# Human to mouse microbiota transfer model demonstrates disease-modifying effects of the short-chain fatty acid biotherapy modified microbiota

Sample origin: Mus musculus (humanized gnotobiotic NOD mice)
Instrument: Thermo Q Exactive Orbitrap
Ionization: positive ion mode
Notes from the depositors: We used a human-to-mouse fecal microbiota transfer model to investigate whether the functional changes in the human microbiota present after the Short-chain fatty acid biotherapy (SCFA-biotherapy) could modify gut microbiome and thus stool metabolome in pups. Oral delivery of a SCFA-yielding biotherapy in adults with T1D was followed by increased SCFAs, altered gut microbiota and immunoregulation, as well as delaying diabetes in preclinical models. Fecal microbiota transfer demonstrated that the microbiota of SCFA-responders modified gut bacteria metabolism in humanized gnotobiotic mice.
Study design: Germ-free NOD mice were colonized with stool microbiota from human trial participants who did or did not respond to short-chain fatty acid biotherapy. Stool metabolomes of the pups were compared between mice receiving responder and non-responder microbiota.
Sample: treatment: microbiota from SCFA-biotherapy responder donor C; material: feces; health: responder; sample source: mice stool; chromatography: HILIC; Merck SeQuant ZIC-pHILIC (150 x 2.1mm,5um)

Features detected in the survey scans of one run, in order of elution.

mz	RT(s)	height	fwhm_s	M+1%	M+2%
298.1765	885	3.6e6	46	-	-
278.1236	886	5.1e6	16	-	-
194.1030	886	1.5e6	16	-	-
229.1191	886	1.0e6	15	-	-
94.0622	887	4.4e6	15	-	-
373.1609	887	1.5e6	13	-	-
257.1134	887	1.4e6	15	-	-
148.0437	888	2.2e6	11	-	-
148.0839	888	1.3e6	8	-	-
412.1831	888	1.2e6	21	-	-
315.1543	889	2.6e6	22	-	-
313.1759	889	2.2e6	20	-	-
219.1343	889	1.4e6	21	-	-
362.1691	889	1.1e6	15	-	-
412.2190	889	1.0e6	13	-	-
270.1192	890	1.3e6	14	-	-
400.2197	890	1.3e6	10	-	-
227.0343	890	1.1e6	15	-	-
259.1404	891	3.0e6	16	-	-
280.1397	891	2.8e6	30	-	-
154.0746	891	4.1e6	16	-	-
170.0428	891	3.4e6	16	-	-
337.1606	891	1.5e6	20	-	-
267.0981	891	1.2e6	21	-	-
254.1505	891	1.1e6	17	-	-
282.1569	892	2.3e6	16	-	-
247.0927	892	2.2e6	21	-	-
395.2308	892	2.1e6	16	-	-
448.2058	892	1.1e6	26	-	-
226.0826	893	3.5e6	20	-	-
287.1361	893	3.4e6	19	-	-
206.0665	893	1.2e6	22	-	-
374.1929	893	1.0e6	22	-	-
306.1182	894	3.4e6	32	-	-
351.1761	894	2.6e6	29	-	-
367.2228	894	2.3e6	16	31	-
314.1350	894	1.9e6	16	-	-
149.0579	894	1.4e6	16	-	-
410.1658	894	1.1e6	34	-	-
372.1877	894	1.0e6	16	-	-
148.0400	895	2.4e6	7	-	-
324.1552	895	1.9e6	15	-	-
230.0960	895	1.5e6	16	-	-
112.0506	896	2.0e6	14	-	-
373.1729	896	1.7e6	29	-	-
256.1183	896	1.5e6	21	-	-
158.0451	896	1.3e6	24	-	-
308.0646	897	4.6e6	15	-	-
290.1356	897	3.5e6	46	-	-
132.1021	897	1.9e6	13	-	-
349.1321	897	1.7e6	19	-	-
434.2152	897	1.6e6	18	-	-
466.2312	897	1.6e6	19	-	-
282.1089	898	3.0e6	27	-	-
132.0658	898	3.0e6	17	-	-
304.1870	898	2.3e6	12	-	-
310.1136	898	1.7e6	21	-	-
401.1923	898	1.1e6	36	-	-
176.0558	899	5.3e6	20	-	-
240.1347	899	3.1e6	20	-	-
316.1875	899	2.2e6	21	-	-
160.1083	899	1.5e6	14	-	-
264.0484	899	1.3e6	15	-	-
403.1819	899	1.2e6	14	-	-
402.1973	899	1.1e6	22	-	-
361.1727	900	2.3e6	29	-	-
432.2464	900	1.7e6	18	-	-
369.2133	900	1.7e6	16	-	-
375.1884	900	1.3e6	20	-	-
192.0872	900	1.3e6	35	-	-
173.0925	900	1.1e6	16	-	-
228.1429	900	1.0e6	18	-	-
283.1288	901	2.6e6	16	-	-
169.0587	901	2.2e6	15	-	-
294.1453	901	1.1e6	12	-	-
332.1820	901	1.8e6	17	-	-
259.0928	901	1.3e6	26	-	-
146.0926	902	4.3e6	15	18	-
288.1201	902	2.2e6	23	-	-
136.0640	903	4.6e6	15	-	-
236.1245	903	3.9e6	16	-	-
206.0454	903	3.4e6	17	-	-
272.1724	903	1.2e6	26	-	-
188.0559	904	5.2e6	17	9	-
404.1556	904	1.7e6	16	-	-
292.1393	904	1.4e6	19	-	-
228.0514	904	1.2e6	20	-	-
142.0502	904	1.1e6	19	-	-
242.0662	904	1.1e6	22	-	-
285.1203	905	5.5e6	17	-	-
293.1348	905	1.3e6	35	-	-
262.1403	906	3.7e6	14	-	-
398.2045	906	1.7e6	16	-	-
264.1083	907	2.8e6	16	-	-
334.1608	907	2.5e6	35	-	-
272.1337	907	1.4e6	12	-	-
406.1322	908	5.4e6	17	19	-
385.1537	908	1.3e6	29	-	-
425.2403	909	2.3e6	16	31	-
533.2944	909	2.1e6	15	-	-
416.2145	909	1.3e6	30	-	-
243.1091	909	1.1e6	16	-	-
285.1438	910	2.4e6	12	-	-
342.1261	911	2.3e6	14	-	-
245.2057	911	1.2e6	26	-	-
323.1323	911	1.4e6	16	-	-
354.2027	912	4.0e6	14	20	-
241.0822	912	1.8e6	22	-	-
116.0344	912	1.5e6	17	-	-
256.6216	912	1.1e6	9	-	-
335.0643	913	4.4e6	16	-	-
118.0720	913	3.0e6	3	-	-
291.1550	913	2.1e6	35	-	-
311.1605	913	1.6e6	15	-	-
88.0394	913	1.4e6	15	-	-
331.1483	913	1.1e6	30	-	-
296.1608	914	1.8e6	32	-	-
399.2328	914	1.0e6	14	-	-
371.2292	915	4.9e6	14	19	-
130.1592	916	2.6e6	42	-	-
139.0555	916	2.0e6	11	-	-
363.1757	916	1.4e6	18	-	-
118.0777	917	4.4e6	17	-	-
118.0934	917	3.7e6	17	-	-
234.1089	917	1.0e6	15	-	-
118.1011	918	4.5e6	6	-	-
502.2344	918	1.7e6	15	-	-
405.1715	918	1.0e6	17	-	-
174.0877	919	4.1e6	25	-	-
132.0771	919	1.4e6	6	-	-
219.0980	920	2.5e6	22	-	-
336.0485	920	2.2e6	16	-	-
570.4229	920	1.2e6	9	-	-
497.3034	921	3.6e6	67	-	-
358.1716	921	1.3e6	15	-	-
205.0824	922	1.7e6	24	-	-
289.1516	922	1.1e6	13	-	-
266.0876	922	5.2e6	16	-	-
119.0837	922	3.0e6	14	-	-
245.1135	922	2.6e6	18	-	-
275.1361	922	2.1e6	25	-	-
220.0282	922	1.3e6	20	-	-
118.0794	923	5.5e6	11	-	-
118.0715	923	4.9e6	7	-	-
118.0979	923	3.7e6	11	-	-
118.1196	923	1.9e6	13	-	-
232.0456	923	1.7e6	14	-	-
118.0511	923	1.7e6	12	-	-
386.2033	923	1.4e6	22	-	-
122.0813	923	1.2e6	19	-	-
145.0498	923	1.1e6	19	-	-
522.2043	924	1.8e6	18	-	-
139.0686	924	1.5e6	15	-	-
344.2547	924	1.4e6	15	-	-
226.0384	924	1.1e6	15	-	-
266.1238	925	5.3e6	18	-	-
118.0726	925	4.4e6	10	-	-
128.0180	925	2.4e6	13	-	-
447.2086	925	1.7e6	43	-	-
373.1607	925	1.3e6	16	-	-
333.1426	925	1.1e6	10	-	-
118.1022	926	3.3e6	9	-	-
148.0041	926	2.7e6	16	-	-
143.0487	927	1.4e6	15	-	-
202.0828	927	1.1e6	10	-	-
346.0098	927	1.1e6	39	-	-
118.0756	928	3.1e6	18	-	-
310.1765	928	2.2e6	22	-	-
260.0536	928	1.9e6	15	-	-
327.1552	928	1.2e6	27	-	-
419.2124	928	1.2e6	18	-	-
345.1653	929	5.3e6	15	-	-
203.1144	930	3.4e6	15	-	-
415.1461	930	3.0e6	16	24	-
198.0527	930	2.7e6	15	-	-
254.0196	930	2.4e6	13	-	-
110.0602	930	2.0e6	23	-	-
263.1242	930	1.8e6	15	-	-
268.1398	930	1.8e6	12	-	-
212.1217	931	3.3e6	14	-	-
248.0591	931	2.8e6	18	-	-
277.1399	931	2.5e6	16	-	-
163.0605	931	2.2e6	35	-	-
111.0442	931	1.7e6	19	-	-
247.1657	931	1.5e6	26	-	-
227.1142	931	1.0e6	16	-	-
403.1346	932	4.5e6	19	-	-
238.0455	932	4.0e6	15	-	-
129.0549	932	3.6e6	23	-	-
333.1780	932	1.3e6	26	-	-
245.1500	932	1.2e6	11	-	-
368.1938	932	1.1e6	13	-	-
205.1188	932	3.2e6	16	-	-
318.1301	932	2.8e6	19	-	-
283.1409	933	1.8e6	16	-	-
326.1713	933	1.5e6	25	-	-
274.0923	933	1.4e6	18	-	-
272.1603	933	1.4e6	16	-	-
295.1654	933	1.3e6	25	-	-
149.1006	933	1.2e6	11	-	-
